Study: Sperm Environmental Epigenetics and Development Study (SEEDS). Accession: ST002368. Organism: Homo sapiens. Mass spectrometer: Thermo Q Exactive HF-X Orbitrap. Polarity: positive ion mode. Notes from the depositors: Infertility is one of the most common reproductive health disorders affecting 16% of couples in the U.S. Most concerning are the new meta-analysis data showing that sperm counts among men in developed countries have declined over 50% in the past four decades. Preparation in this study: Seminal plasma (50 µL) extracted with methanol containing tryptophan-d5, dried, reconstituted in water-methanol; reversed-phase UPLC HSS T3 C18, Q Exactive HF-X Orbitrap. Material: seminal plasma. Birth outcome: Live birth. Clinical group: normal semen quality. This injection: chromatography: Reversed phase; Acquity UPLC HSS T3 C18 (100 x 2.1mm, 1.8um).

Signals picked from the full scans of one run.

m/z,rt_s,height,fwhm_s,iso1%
97.040,50,1.0e6,67,-
362.504,51,1.5e7,4,51
216.098,51,1.0e7,5,-
146.045,51,1.0e7,3,-
319.486,51,8.2e6,4,-
150.969,51,7.3e6,10,-
128.034,51,5.5e6,3,-
272.130,51,5.3e6,4,-
423.210,51,3.2e6,3,-
247.093,51,2.7e6,4,-
543.253,51,2.6e6,4,-
200.092,51,2.1e6,5,-
104.963,51,1.8e6,10,-
185.042,51,1.6e6,7,-
191.972,51,1.2e6,7,-
95.013,52,2.5e7,3,-
199.021,52,2.4e7,3,-
141.018,52,2.1e7,3,-
292.103,52,2.1e7,4,10
384.150,52,1.5e7,4,13
338.126,52,1.2e7,4,-
697.228,52,1.2e7,6,28
314.638,52,9.2e6,4,-
357.100,52,8.7e6,4,-
169.134,52,8.2e6,5,-
194.048,52,7.3e6,4,-
216.626,52,7.2e6,4,-
365.086,52,6.9e6,4,28
451.167,52,6.1e6,4,-
113.023,52,5.2e6,4,-
338.084,52,4.5e6,8,-
292.959,52,4.2e6,6,-
467.543,52,3.9e6,3,-
396.174,52,3.7e6,9,-
291.069,52,3.0e6,8,-
121.029,52,2.9e6,10,-
405.162,52,2.8e6,5,-
454.156,52,2.6e6,4,-
170.042,52,2.4e6,7,-
232.129,52,2.4e6,4,-
